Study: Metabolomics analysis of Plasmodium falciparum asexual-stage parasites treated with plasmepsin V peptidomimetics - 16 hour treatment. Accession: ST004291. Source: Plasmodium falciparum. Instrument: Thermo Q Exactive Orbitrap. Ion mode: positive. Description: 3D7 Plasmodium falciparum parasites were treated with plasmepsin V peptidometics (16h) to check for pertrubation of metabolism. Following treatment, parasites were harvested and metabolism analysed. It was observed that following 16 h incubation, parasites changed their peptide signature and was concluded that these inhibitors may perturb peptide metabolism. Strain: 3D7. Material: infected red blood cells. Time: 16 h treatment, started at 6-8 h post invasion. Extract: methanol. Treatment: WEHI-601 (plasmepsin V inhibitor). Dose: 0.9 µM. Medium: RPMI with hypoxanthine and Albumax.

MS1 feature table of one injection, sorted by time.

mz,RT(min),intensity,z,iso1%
249.054,15.11,3.3e4,-,-
246.928,15.13,1.3e5,-,-
708.753,15.13,4.2e4,-,-
608.088,15.14,7.2e4,-,-
212.074,15.14,6.2e4,-,-
453.277,15.14,5.6e4,-,-
346.884,15.14,5.0e4,-,-
227.152,15.14,4.9e4,-,-
318.176,15.14,4.8e4,-,-
808.707,15.14,3.4e4,-,-
453.428,15.14,3.3e4,-,-
229.088,15.16,6.4e4,-,-
398.324,15.16,6.3e4,-,-
173.015,15.17,1.7e5,-,-
87.055,15.17,1.2e5,-,-
172.020,15.17,1.1e5,-,-
212.043,15.17,5.3e4,-,-
793.657,15.17,3.4e4,-,-
279.047,15.19,2.2e5,-,-
514.699,15.21,6.7e4,-,-
408.885,15.21,5.1e4,-,-
842.612,15.21,4.3e4,-,-
508.841,15.21,3.5e4,-,-
205.082,15.22,4.5e4,-,-
300.706,15.22,3.2e4,-,-
281.063,15.24,3.1e5,1,13
96.928,15.24,1.4e5,-,-
340.190,15.24,7.1e4,-,-
462.349,15.24,5.6e4,-,-
227.138,15.24,4.9e4,-,-
130.966,15.24,4.8e4,-,-
453.237,15.24,4.6e4,-,-
457.168,15.24,4.2e4,-,-
156.102,15.24,4.1e4,-,-
227.219,15.24,3.8e4,-,-
156.054,15.24,3.3e4,-,-
527.721,15.24,3.3e4,-,-
646.043,15.24,3.3e4,-,-
126.022,15.24,3.3e4,-,-
428.036,15.25,3.1e5,1,16
243.107,15.25,9.1e4,-,-
421.173,15.25,4.8e4,-,-
296.115,15.25,4.3e4,-,-
400.244,15.27,5.2e4,-,-
642.696,15.27,4.9e4,-,-
503.948,15.27,4.6e4,-,-
158.154,15.27,4.0e4,-,-
889.584,15.27,3.3e4,-,-
465.992,15.29,9.5e4,-,-
342.264,15.29,4.2e4,-,-
546.699,15.29,3.9e4,-,-
196.105,15.29,3.4e4,-,-
249.205,15.29,3.4e4,-,-
341.192,15.29,3.3e4,-,-
816.700,15.29,3.3e4,-,-
263.052,15.30,1.3e5,-,-
336.948,15.30,8.1e4,-,-
278.063,15.30,6.3e4,-,-
216.063,15.30,5.3e4,-,-
338.964,15.30,4.8e4,-,-
212.079,15.30,4.5e4,-,-
301.008,15.32,7.2e4,-,-
349.054,15.32,4.9e4,-,-
212.057,15.32,4.1e4,-,-
376.919,15.32,3.4e4,-,-
1040.521,15.32,3.4e4,-,-
298.993,15.33,1.0e5,-,-
472.822,15.33,3.3e4,-,-
526.722,15.33,3.2e4,-,-
243.026,15.35,1.0e5,-,-
959.543,15.35,4.1e4,-,-
1038.519,15.35,3.4e4,-,-
332.788,15.35,3.4e4,-,-
252.048,15.37,2.7e5,-,-
96.928,15.37,1.5e5,-,-
250.188,15.37,5.1e4,-,-
909.566,15.37,4.6e4,-,-
646.654,15.37,4.1e4,-,-
383.216,15.37,4.0e4,-,-
387.010,15.37,3.8e4,-,-
261.037,15.37,3.5e4,-,-
146.980,15.38,8.6e4,-,-
658.677,15.38,5.8e4,-,-
608.700,15.38,5.4e4,-,-
378.716,15.38,5.3e4,-,-
989.541,15.38,3.9e4,-,-
227.152,15.38,3.8e4,-,-
191.066,15.38,3.3e4,-,-
340.315,15.40,4.5e4,-,-
846.566,15.40,3.4e4,-,-
841.608,15.40,3.3e4,-,-
807.611,15.42,5.3e4,-,-
717.465,15.43,2.6e5,-,-
759.631,15.43,5.8e4,-,-
284.872,15.43,5.6e4,-,-
309.129,15.43,4.9e4,-,-
229.181,15.45,8.4e4,-,-
246.916,15.45,7.2e4,-,-
171.005,15.45,6.7e4,-,-
493.299,15.45,5.1e4,-,-
208.961,15.45,4.7e4,-,-
360.739,15.45,4.6e4,-,-
616.653,15.45,4.2e4,-,-
757.632,15.46,7.0e4,-,-
247.166,15.46,5.0e4,-,-
221.042,15.46,4.7e4,-,-
140.917,15.46,4.7e4,-,-
960.542,15.46,3.3e4,-,-
840.609,15.48,1.3e5,-,-
976.521,15.48,7.1e4,-,-
938.567,15.48,7.0e4,-,-
250.188,15.48,5.6e4,-,-
340.804,15.48,3.8e4,-,-
145.097,15.48,3.4e4,-,-
96.928,15.50,1.6e5,-,-
146.165,15.50,8.2e4,-,-
227.199,15.50,6.3e4,-,-
212.116,15.50,5.4e4,-,-
195.065,15.50,5.0e4,-,-
990.539,15.50,4.6e4,-,-
98.984,15.50,4.3e4,-,-
269.194,15.50,4.1e4,-,-
718.470,15.51,1.2e5,-,-
958.541,15.51,5.5e4,-,-
163.133,15.51,3.2e4,-,-
234.840,15.53,1.0e5,-,-
846.564,15.53,4.2e4,-,-
180.871,15.54,6.7e4,-,-
788.632,15.54,5.6e4,-,-
347.085,15.54,5.6e4,-,-
927.542,15.54,5.2e4,-,-
194.084,15.54,5.0e4,-,-
857.590,15.54,5.0e4,-,-
177.100,15.54,4.9e4,-,-
826.589,15.54,4.7e4,-,-
342.265,15.54,4.5e4,-,-
96.928,15.56,1.7e5,-,-
187.000,15.56,1.4e5,-,-
740.654,15.56,1.2e5,-,-
657.677,15.56,6.6e4,-,-
166.071,15.56,6.0e4,-,-
218.110,15.56,5.8e4,-,-
131.034,15.56,5.6e4,-,-
1009.520,15.56,5.3e4,-,-
177.091,15.56,4.4e4,-,-
890.588,15.56,4.3e4,-,-
250.843,15.56,4.3e4,-,-
235.092,15.56,4.0e4,-,-
790.632,15.56,3.7e4,-,-
113.071,15.56,3.7e4,-,-
212.129,15.56,3.6e4,-,-
149.044,15.56,3.6e4,-,-
546.700,15.56,3.2e4,-,-
478.741,15.58,1.0e5,-,-
707.655,15.58,7.0e4,-,-
160.080,15.58,6.9e4,-,-
372.752,15.58,6.3e4,-,-
398.324,15.58,5.1e4,-,-
273.073,15.58,5.0e4,-,-
142.026,15.58,4.0e4,-,-
682.518,15.58,3.8e4,-,-
412.796,15.58,3.6e4,-,-
476.743,15.59,1.9e5,-,-
278.080,15.59,1.9e5,-,-
578.698,15.59,8.4e4,-,-
219.917,15.59,7.9e4,-,-
627.677,15.59,7.7e4,-,-
877.567,15.59,7.3e4,-,-
727.632,15.59,6.7e4,1,66
626.677,15.59,6.0e4,-,-
365.083,15.59,5.4e4,-,-
209.068,15.59,4.6e4,-,-
348.170,15.59,3.9e4,-,-
907.566,15.59,3.6e4,-,-
338.832,15.61,2.9e5,-,-
676.655,15.61,1.7e5,-,-
838.612,15.61,1.6e5,-,-
440.787,15.61,9.0e4,-,-
1040.520,15.61,5.0e4,-,-
227.213,15.61,3.8e4,-,-
516.697,15.61,3.7e4,-,-
144.005,15.62,1.3e5,-,-
807.611,15.62,7.1e4,-,-
858.589,15.62,6.7e4,1,86
1008.523,15.62,5.0e4,-,-
387.248,15.62,4.3e4,1,27
174.087,15.62,4.2e4,-,-
319.873,15.62,4.0e4,-,-
638.699,15.64,3.0e5,1,17
347.166,15.64,2.0e5,-,-
370.753,15.64,1.2e5,-,-
739.656,15.64,6.3e4,-,-
577.699,15.64,5.0e4,-,-
526.722,15.64,4.0e4,-,-
316.785,15.66,1.5e5,-,-
359.156,15.66,6.0e4,-,-
716.611,15.66,3.5e4,-,-
265.131,15.67,2.0e5,-,-
284.171,15.67,1.5e5,-,-
360.238,15.67,1.1e5,-,-
181.961,15.67,1.1e5,-,-
333.145,15.67,9.3e4,-,-
204.005,15.67,8.8e4,-,-
540.742,15.67,8.5e4,-,-
238.875,15.67,7.2e4,-,-
487.203,15.67,3.5e4,-,-
545.702,15.67,3.3e4,-,-
177.879,15.69,5.2e4,-,-
227.138,15.69,4.3e4,-,-
719.467,15.69,4.0e4,-,-
681.740,15.69,3.5e4,-,-
414.742,15.70,9.6e4,-,-
340.327,15.70,4.8e4,-,-
959.542,15.70,4.5e4,-,-
860.587,15.70,4.0e4,-,-
438.788,15.72,2.4e5,-,-
278.829,15.72,1.4e5,-,-
878.564,15.72,9.4e4,-,-
839.610,15.72,8.1e4,-,-
738.656,15.74,1.9e5,-,-
640.698,15.74,1.8e5,-,-
378.785,15.74,1.6e5,-,-
576.699,15.74,1.5e5,-,-
778.609,15.74,1.4e5,-,-
340.828,15.74,1.1e5,-,-
758.632,15.74,7.2e4,1,66
939.565,15.74,6.3e4,-,-
709.653,15.74,4.5e4,-,-
1089.496,15.74,4.1e4,-,-
523.155,15.74,3.6e4,-,-
696.632,15.74,3.3e4,-,-
538.744,15.75,1.7e5,-,-
876.567,15.75,1.2e5,-,-
677.655,15.75,8.9e4,-,-
908.566,15.75,7.9e4,-,-
808.611,15.75,7.9e4,1,64
607.699,15.75,7.9e4,-,-
777.611,15.75,5.9e4,-,-
454.698,15.75,5.6e4,-,-
327.008,15.75,5.1e4,-,-
558.721,15.75,4.4e4,-,-
628.675,15.75,4.3e4,-,-
1038.516,15.75,4.2e4,1,53
1026.505,15.75,3.7e4,-,-
393.311,15.75,3.2e4,-,-
378.214,15.77,9.7e4,-,-
130.159,15.77,7.0e4,-,-
416.741,15.77,4.9e4,-,-
398.324,15.77,4.8e4,-,-
88.075,15.77,3.8e4,-,-
788.631,15.77,3.7e4,-,-
659.676,15.77,3.7e4,1,49
552.654,15.77,3.6e4,-,-
1058.497,15.77,3.5e4,-,-
746.210,15.77,3.5e4,-,-
138.919,15.79,2.3e5,-,-
309.058,15.79,1.8e5,-,-
940.565,15.79,8.0e4,-,-
789.632,15.79,7.1e4,-,-
978.520,15.79,6.1e4,-,-
245.186,15.79,5.5e4,-,-
1008.519,15.79,4.3e4,-,-
828.585,15.79,3.6e4,-,-
760.632,15.79,3.5e4,-,-
1178.431,15.79,3.4e4,-,-
780.609,15.79,3.4e4,-,-
957.539,15.79,3.2e4,-,-
776.612,15.80,1.6e5,-,-
678.654,15.80,1.1e5,-,-
708.654,15.80,7.7e4,-,-
340.190,15.80,6.9e4,-,-
707.654,15.80,5.5e4,-,-
1078.474,15.80,5.3e4,-,-
340.315,15.80,4.4e4,-,-
726.632,15.80,4.4e4,-,-
916.525,15.80,4.3e4,-,-
381.078,15.80,4.1e4,-,-
1076.477,15.80,4.1e4,1,91
255.062,15.80,3.9e4,-,-
596.677,15.80,3.9e4,-,-
889.586,15.80,3.6e4,-,-
926.547,15.80,3.6e4,-,-
196.133,15.80,3.5e4,-,-
151.032,15.80,3.3e4,-,-
452.699,15.82,1.1e5,-,-
814.569,15.82,7.0e4,1,35
194.877,15.82,5.7e4,-,-
595.678,15.82,3.9e4,-,-
645.656,15.82,3.3e4,-,-
827.588,15.83,5.8e4,-,-
977.521,15.83,4.3e4,-,-
227.130,15.83,3.5e4,-,-
914.526,15.85,4.9e4,-,-
896.548,15.85,4.5e4,-,-
462.850,15.85,4.4e4,-,-
695.640,15.85,4.0e4,-,-
336.104,15.85,3.9e4,-,-
615.660,15.85,3.7e4,-,-
546.701,15.85,3.2e4,-,-
714.617,15.87,5.6e4,-,-
845.573,15.87,4.9e4,-,-
1014.483,15.87,4.7e4,-,-
814.582,15.90,7.8e4,-,-
388.718,15.90,6.3e4,-,-
450.719,15.90,5.3e4,-,-
914.539,15.90,5.2e4,-,-
912.545,15.90,4.9e4,-,-
644.667,15.90,4.7e4,-,-
752.582,15.90,4.0e4,-,-
472.322,15.90,4.0e4,-,-
832.564,15.90,3.2e4,-,-
712.631,15.91,1.0e5,-,-
306.774,15.91,9.8e4,-,-
812.587,15.91,8.2e4,-,-
850.545,15.91,7.6e4,-,-
650.634,15.91,6.4e4,1,36
550.679,15.91,6.3e4,-,-
763.605,15.91,3.7e4,-,-
288.007,15.93,1.4e5,-,-
614.671,15.93,4.0e4,-,-
600.660,15.93,3.5e4,-,-
852.542,15.95,3.9e4,-,-
290.004,15.95,3.7e4,-,-
414.764,15.95,3.3e4,-,-
312.808,15.96,1.3e5,-,-
198.923,15.96,1.2e5,-,-
350.763,15.96,9.8e4,-,-
252.805,15.96,9.6e4,-,-
586.652,15.96,6.6e4,-,-
342.265,15.96,6.1e4,-,-
319.071,15.96,5.5e4,-,-
486.695,15.96,5.2e4,-,-
737.589,15.96,4.6e4,-,-
227.152,15.96,4.6e4,-,-
243.026,15.96,3.7e4,-,-
618.646,15.96,3.7e4,-,-
719.467,15.96,3.4e4,-,-
243.980,15.98,1.6e5,-,-
686.609,15.98,6.8e4,-,-
862.497,15.98,4.3e4,-,-
308.772,15.98,4.1e4,-,-
319.160,15.98,3.8e4,-,-
426.692,15.98,3.4e4,-,-
622.632,15.99,6.6e4,-,-
524.666,15.99,4.6e4,-,-
858.518,15.99,4.1e4,-,-
214.850,16.01,1.8e5,-,-
446.761,16.01,1.7e5,-,-
386.739,16.01,1.4e5,-,-
312.827,16.01,1.0e5,-,-
448.739,16.01,7.4e4,-,-
350.783,16.01,7.1e4,-,-
760.546,16.01,4.9e4,-,-
758.570,16.01,4.8e4,-,-
826.529,16.01,4.7e4,-,-
894.497,16.01,4.3e4,-,-
823.535,16.01,4.1e4,-,-
591.634,16.01,4.1e4,-,-
268.818,16.01,3.9e4,-,-
640.622,16.01,3.9e4,-,-
720.608,16.01,3.8e4,-,-
175.119,16.01,3.7e4,-,-
348.784,16.03,2.5e5,-,-
176.893,16.03,2.0e5,-,-
484.717,16.03,1.6e5,-,-
582.694,16.03,9.6e4,-,-
272.873,16.03,8.5e4,-,-
544.739,16.03,7.8e4,-,-
408.805,16.03,6.6e4,-,-
658.604,16.03,5.1e4,1,37
340.179,16.03,5.0e4,-,-
314.806,16.03,4.6e4,-,-
388.739,16.03,4.5e4,-,-
298.993,16.03,3.9e4,-,-
637.630,16.03,3.7e4,-,-
896.479,16.03,3.7e4,-,-
636.633,16.03,3.5e4,-,-
718.623,16.03,3.5e4,-,-
639.626,16.03,3.4e4,-,-
506.783,16.03,3.3e4,-,-
620.648,16.04,9.8e4,1,33
522.672,16.04,8.0e4,-,-
302.565,16.04,6.8e4,3,48
680.669,16.04,5.4e4,-,-
860.506,16.04,5.0e4,-,-
892.506,16.04,4.9e4,-,-
794.536,16.04,4.2e4,-,-
690.599,16.04,4.1e4,-,-
698.545,16.04,3.6e4,-,-
691.592,16.04,3.5e4,-,-
756.576,16.06,5.3e4,-,-
784.583,16.06,4.0e4,-,-
537.673,16.06,3.9e4,-,-
689.608,16.06,3.4e4,-,-
773.556,16.06,3.2e4,1,79
453.409,16.07,6.0e4,-,-
486.716,16.07,5.3e4,-,-
340.203,16.07,4.7e4,-,-
624.626,16.07,4.6e4,-,-
212.116,16.07,4.5e4,-,-
